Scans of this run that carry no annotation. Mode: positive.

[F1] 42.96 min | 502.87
**INTENSE** 221.169 264.990 458.951 494.374
**MODERATE** 155.123 177.128 199.129 242.971 267.130 295.713 450.311 480.788
**FAINT** 145.979 175.068 223.222 239.155 243.852 273.178 273.860 299.950 319.977 327.408 331.153 333.061 339.214 353.259 371.391 374.030 376.052 396.745 398.328 419.037 434.005 436.676 439.192 485.446

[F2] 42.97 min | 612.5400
**INTENSE** 355.052 356.043 357.049 476.760 540.889
**MODERATE** 221.109 267.035 268.010 273.295 291.329 317.288 330.802 352.656 358.055 374.413 408.888 430.891 544.630 559.928 581.868 595.026 603.706
**FAINT** 199.095 226.916 265.045 269.022 280.974 282.101 308.882 335.177 339.372 353.348 371.020 371.985 564.411 593.914

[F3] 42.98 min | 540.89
**INTENSE** 165.107 221.162 243.047 267.768 289.731 309.100 429.123
**MODERATE** 163.034 175.084 176.888 179.141 194.169 199.165 209.084 252.025 270.997 274.231 279.351 296.068 296.974 299.321 315.032 318.107 327.102 356.167 385.122 400.824 462.874 518.787
**FAINT** 172.969 252.816 261.272 344.179 359.303 374.258 532.233

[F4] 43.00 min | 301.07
**INTENSE** 170.986 188.983
**MODERATE** 171.908
**FAINT** 153.128 189.794

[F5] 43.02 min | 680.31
**INTENSE** 408.953 476.814 544.678 612.814 663.385
**MODERATE** 226.974 430.768 496.780 498.898 542.867 566.590 610.848 611.919 650.794 661.688 662.716
**FAINT** 272.842 319.182 340.820 362.872 413.305 428.745 474.870 515.890 527.347 546.760 565.189 567.357 622.993 632.767 633.623 637.249 652.514 658.835 660.609 670.358

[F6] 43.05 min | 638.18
**INTENSE** 377.764 454.835 502.777 503.530 628.908
**MODERATE** 177.032 199.157 221.102 243.096 272.865 273.745 341.070 355.797 385.062 386.433 399.719 455.844 494.127 500.885 568.812 585.070 590.693 607.053 608.190 620.426
**FAINT** 265.212 282.136 297.094 309.199 353.297 387.175 449.666 456.826 502.024 508.270 569.865

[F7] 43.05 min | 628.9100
**INTENSE** 341.378 355.845 385.083 399.418 481.329 494.260 502.844 606.645
**MODERATE** 221.063 238.927 251.286 256.281 265.159 287.231 309.253 352.733 377.755 397.144 403.432 447.107 463.314 464.294 492.906 508.365 519.088 529.055 535.573 552.414 561.115 582.506 585.624 604.899
**FAINT** 194.855 317.679 333.739 381.243

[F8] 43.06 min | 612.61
**INTENSE** 355.018 356.053 357.010 408.819 476.851 540.947 544.839 603.801
**MODERATE** 221.104 267.048 291.147 295.366 317.321 330.717 352.875 358.025 430.869 559.743 581.823 594.314 595.273
**FAINT** 177.081 226.913 265.030 267.974 272.869 281.072 282.115 283.133 340.815 362.965 372.092 375.182 397.168 418.359 541.987

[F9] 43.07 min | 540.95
**INTENSE** 165.030 199.164 208.966 221.104 242.927 289.762 311.691 518.730
**MODERATE** 177.220 246.259 253.165 254.172 265.152 268.185 283.140 333.894 339.141 341.016 343.328 353.144 359.239 382.863 385.156 396.951 429.231 464.288 471.070 473.218 498.413 519.351 529.207
**FAINT** 173.142 327.200 376.284 487.981 530.185

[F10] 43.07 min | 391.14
**INTENSE** 148.953 278.977
**MODERATE** 166.992
**FAINT** 112.947 259.217 321.880 322.927 331.290 372.017

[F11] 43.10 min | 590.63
**INTENSE** 408.862 454.849 518.703 522.867 581.738
**MODERATE** 226.964 272.970 291.215 317.357 340.880 374.711 386.942 453.818 519.332 522.084 537.937 559.997 573.153 582.462
**FAINT** 199.141 221.196 251.786 265.103 295.763 308.883 335.146 344.260 471.414 474.437 496.786 502.130 510.279 520.397 529.339 564.302 572.390

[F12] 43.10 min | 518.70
**INTENSE** 220.984 267.817 311.697
**MODERATE** 164.977 176.983 177.828 199.171 209.110 234.853 256.219 270.850 299.230 309.191 333.279 359.096 385.267 429.256 496.944 503.271
**FAINT** 147.063 240.105 332.218 340.980 370.291 396.963 403.277 458.422

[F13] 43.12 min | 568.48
**INTENSE** 430.814 496.887 559.794
**MODERATE** 330.893 386.876 498.853
**FAINT** 177.117 221.020 265.062 273.008 291.217 292.250 308.937 318.951 335.096 352.772 355.722 361.400 362.814 374.733 396.894 414.211 431.829 432.898 453.050 498.050 499.889 500.793 515.924 520.207 521.718 537.625 538.286 547.271 550.497 551.243

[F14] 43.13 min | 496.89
**INTENSE** 165.116 177.015 199.128 221.087 243.123 245.732 353.111 452.811 473.045
**MODERATE** 166.172 175.109 191.185 209.137 235.094 259.121 264.953 270.986 279.131 282.336 290.308 294.211 315.243 324.142 355.364 370.301 385.152 395.100 429.082 430.128 430.867 458.339 474.865 488.299
**FAINT** 161.097 397.136 476.294

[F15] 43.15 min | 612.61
**INTENSE** 355.009 356.051 357.078 408.847 476.878 540.892 544.675
**MODERATE** 221.105 226.974 266.937 268.046 282.151 291.210 308.882 317.239 330.781 358.100 430.760 559.936 581.874 603.824
**FAINT** 265.096 272.966 281.096 295.296 335.220 340.903 353.312 362.931 371.074 371.998 396.844 418.651 541.838 593.717 595.357

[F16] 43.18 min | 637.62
**INTENSE** 355.775 454.837 502.775 503.482 584.965 606.984
**MODERATE** 199.250 221.141 243.162 265.072 272.921 309.228 318.686 333.700 341.116 353.147 377.781 385.162 386.728 399.760 421.980 455.825 494.145 500.860 502.101 568.658 590.787 608.226 620.250 628.900
**FAINT** 177.074 283.217 494.892 569.703 619.189 620.851

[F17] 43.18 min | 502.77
**INTENSE** 177.062 220.863 243.093 251.879 264.809 295.764 458.770 494.156
**MODERATE** 199.234 309.173 318.903 319.967 352.954 397.229 450.308 473.263 480.447 494.797
**FAINT** 155.116 194.155 223.103 286.992 298.168 327.272 331.197 353.834 365.988 375.129 433.766 449.355 456.206 485.070

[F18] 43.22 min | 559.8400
**INTENSE** 496.793
**MODERATE** 221.103 291.273 352.673
**FAINT** 168.112 177.011 207.762 235.087 243.042 265.122 283.350 288.780 296.989 317.239 333.655 335.083 353.319 356.044 374.815 379.248 414.260 418.716 441.198 446.299 459.426 466.472 488.299 497.724 515.788 537.767 547.390

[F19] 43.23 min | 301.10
**INTENSE** 170.879 188.909
**MODERATE** 171.973
**FAINT** 153.054 189.910

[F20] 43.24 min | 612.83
**INTENSE** 355.056 356.052 357.010 408.847 476.768 540.697 544.765 603.864
**MODERATE** 273.256 352.760 362.751 430.826 541.370 582.023
**FAINT** 177.069 221.074 226.945 265.116 266.967 268.007 269.079 280.968 282.027 283.122 291.205 295.328 308.851 317.377 330.760 340.960 358.167 396.900 418.414 449.422 559.881 595.201

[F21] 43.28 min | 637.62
**INTENSE** 454.835 502.867
**MODERATE** 221.150 243.106 265.088 272.826 333.697 341.172 355.666 377.746 385.169 386.655 400.308 421.790 455.903 494.443 568.682 584.913 606.781 607.512 620.314 628.893
**FAINT** 177.086 199.246 309.211 318.190 339.816 353.214 356.429 383.369 500.951 508.290 590.732 608.432 619.377 621.147

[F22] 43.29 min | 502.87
**INTENSE** 220.969 459.066 472.217 480.946 494.161 494.854
**MODERATE** 177.134 199.141 243.096 264.921 287.174 295.331 309.162 319.901 353.253 397.209 450.919 485.270
**FAINT** 175.130 176.221 195.066 239.206 252.210 256.279 272.980 284.245 316.757 326.365 339.777 351.069 383.280 396.301 398.263 428.394 434.107 487.446

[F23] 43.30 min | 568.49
**INTENSE** 386.874 430.855 496.903 559.767
**MODERATE** 291.210 374.781 431.872 498.792
**FAINT** 177.105 221.200 226.979 272.845 273.730 308.693 317.367 318.857 335.094 352.790 361.337 362.971 418.819 432.827 452.979 497.990 499.868 500.874 515.691 516.378 521.600 522.830 537.923 547.191 551.036 551.648 558.918 560.407

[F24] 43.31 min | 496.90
**INTENSE** 165.100 176.953 209.103 221.074 243.156 309.199 311.774 474.840
**MODERATE** 147.114 154.898 191.048 199.009 230.179 235.068 246.294 268.312 271.137 281.695 283.157 287.076 297.187 332.367 334.198 341.301 355.674 359.066 366.920 377.421 385.141 397.469 429.210 452.746 453.382 464.255 472.805 487.807

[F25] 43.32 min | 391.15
**INTENSE** 148.973 278.992
**MODERATE** 166.980 260.893 321.976 322.969
**FAINT** 113.013 206.032 260.088 273.856 275.103 276.016 320.992 331.214 372.060 373.085

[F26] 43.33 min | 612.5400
**INTENSE** 355.067 356.080 357.073 408.849 476.792 540.929 544.676
**MODERATE** 221.049 226.880 266.998 352.651 362.815 430.801 603.836
**FAINT** 265.124 268.045 268.977 272.885 281.029 282.099 291.161 295.691 308.906 317.352 330.651 340.782 358.127 370.999 371.987 374.851 396.775 430.086 559.930 581.911 594.625 595.364

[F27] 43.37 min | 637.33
**INTENSE** 454.788 502.824
**MODERATE** 221.096 243.120 265.041 272.940 339.712 341.189 355.659 377.736 385.178 387.005 421.818 455.876 494.124 499.851 568.033 568.805 585.005 607.091 620.465
**FAINT** 177.094 199.132 309.041 318.989 353.115 356.273 400.193 480.778 494.805 500.801 552.252 553.585 605.082 619.343 628.818

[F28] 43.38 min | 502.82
**INTENSE** 494.259
**MODERATE** 177.041 199.155 221.103 243.062 287.071 309.060 449.792 458.823 472.167 480.711
**FAINT** 154.957 230.195 238.975 239.993 263.179 265.068 282.211 283.214 316.902 320.087 353.209 388.328 398.053 428.500 440.171 441.249 484.776

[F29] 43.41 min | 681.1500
**INTENSE** 663.335
**MODERATE** 408.792 544.733 612.677
**FAINT** 221.106 226.982 340.983 362.803 409.874 430.937 476.777 498.854 545.742 546.863 613.745 651.129 664.320

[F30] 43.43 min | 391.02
**INTENSE** 148.937 279.011
**MODERATE** 167.015 321.924
**FAINT** 112.942 260.224 260.933 322.943 331.216 372.075 373.083

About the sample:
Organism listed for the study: Uncultured marine microbial community
Instrument: LTQ
Sample: setting: water column depth 140 m; material: marine particulate organic matter; extract: intact polar lipids; method: positive ionization, LTQ
Dataset: Intact Polar Lipids from Marine Particulate Org Surface
MassIVE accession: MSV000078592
